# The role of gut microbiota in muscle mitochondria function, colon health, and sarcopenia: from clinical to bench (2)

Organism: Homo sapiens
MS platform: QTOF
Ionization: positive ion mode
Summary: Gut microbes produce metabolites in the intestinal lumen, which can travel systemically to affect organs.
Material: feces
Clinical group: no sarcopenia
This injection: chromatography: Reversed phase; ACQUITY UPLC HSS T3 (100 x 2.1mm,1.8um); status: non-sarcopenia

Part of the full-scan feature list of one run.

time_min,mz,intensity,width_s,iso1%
4.95,211.116,5.5e2,6,-
4.95,211.132,3.8e2,14,-
4.96,336.199,8.7e2,3,-
4.96,611.342,4.4e2,11,-
4.96,221.115,3.3e2,9,-
4.97,223.133,3.4e2,7,-
5.00,69.995,3.6e2,3,-
5.01,127.075,3.7e2,10,-
5.01,277.141,3.5e2,17,-
5.02,193.122,5.2e2,15,-
5.03,624.344,3.7e2,5,-
5.04,239.163,3.8e2,19,-
5.04,321.169,3.5e2,11,-
5.04,292.227,3.4e2,2,-
5.04,253.179,3.0e2,8,-
5.04,225.148,6.8e2,32,-
5.04,113.060,4.9e2,21,-
5.04,307.150,3.2e2,8,-
5.04,363.178,3.1e2,14,-
5.05,235.131,6.0e2,50,-
5.05,253.142,5.4e2,48,-
5.05,181.123,4.2e2,41,-
5.05,99.980,3.7e2,24,-
5.06,307.189,5.5e2,17,-
5.06,621.326,4.9e2,12,-
5.06,267.120,3.5e2,4,-
5.07,213.149,5.1e2,64,-
5.07,351.214,3.0e2,5,-
5.08,237.148,5.6e2,55,-
5.08,333.180,5.3e2,2,-
5.08,545.311,3.7e2,4,-
5.08,297.168,3.6e2,14,-
5.08,80.948,2.6e2,2,-
5.09,339.178,2.8e2,6,-
5.10,309.206,8.3e2,45,-
5.10,414.336,5.7e2,3,-
5.10,432.347,4.7e2,5,-
5.10,102.969,3.0e2,18,-
5.11,293.136,3.6e2,6,-
5.11,199.133,2.9e2,3,-
5.12,196.097,5.8e2,2,-
5.12,175.028,2.4e2,3,-
5.13,547.326,7.7e2,4,-
5.14,114.064,9.0e2,4,-
5.14,70.056,4.7e2,2,-
5.14,146.072,4.6e2,3,-
5.14,309.167,3.3e2,31,-
5.15,163.042,6.6e2,3,-
5.15,133.031,6.6e2,2,-
5.16,261.101,3.1e2,9,-
5.17,349.175,4.3e2,4,-
5.17,85.065,3.1e2,14,-
5.18,262.982,5.5e2,31,-
5.18,295.152,5.4e2,28,-
5.18,99.044,4.1e2,25,-
5.18,609.362,4.6e2,3,-
5.19,265.141,5.8e2,35,-
5.20,321.168,4.2e2,11,-
5.21,175.029,2.7e2,5,-
5.22,221.115,3.3e2,18,-
5.22,337.161,3.2e2,27,-
5.23,211.170,4.5e2,38,-
5.23,173.961,4.0e2,6,-
5.24,332.207,2.6e2,4,-
5.25,253.179,4.1e2,7,-
5.25,307.150,3.0e2,2,-
5.27,432.347,8.6e2,4,-
5.27,425.241,4.2e2,3,-
5.27,293.173,3.2e2,3,-
5.27,269.174,2.8e2,10,-
5.27,80.948,2.4e2,4,-
5.28,251.163,5.7e2,65,-
5.29,338.967,4.7e2,29,-
5.29,310.183,4.0e2,2,-
5.29,350.175,3.9e2,4,-
5.29,328.194,3.5e2,2,-
5.31,99.044,3.4e2,4,-
5.32,383.203,3.0e2,7,-
5.32,95.049,2.8e2,5,-
5.33,222.147,5.9e2,10,-
5.33,357.179,3.9e2,2,-
5.33,267.158,5.9e2,73,-
5.34,211.013,3.9e2,3,-
5.34,351.214,3.3e2,9,-
5.34,127.075,3.3e2,11,-
5.34,337.162,3.0e2,6,-
5.35,249.043,7.0e2,3,-
5.35,230.049,5.8e2,2,-
5.36,347.011,5.3e2,4,-
5.36,94.041,3.6e2,70,-
5.38,183.138,3.1e2,7,-
5.39,200.165,8.7e2,13,-
5.39,193.121,4.0e2,4,-
5.39,269.173,3.2e2,6,-
5.40,81.070,5.0e2,83,-
5.41,579.352,8.1e2,8,37
5.42,321.168,4.7e2,26,-
5.43,378.248,3.1e2,14,-
5.45,130.160,4.3e2,73,-
5.46,383.203,3.4e2,47,-
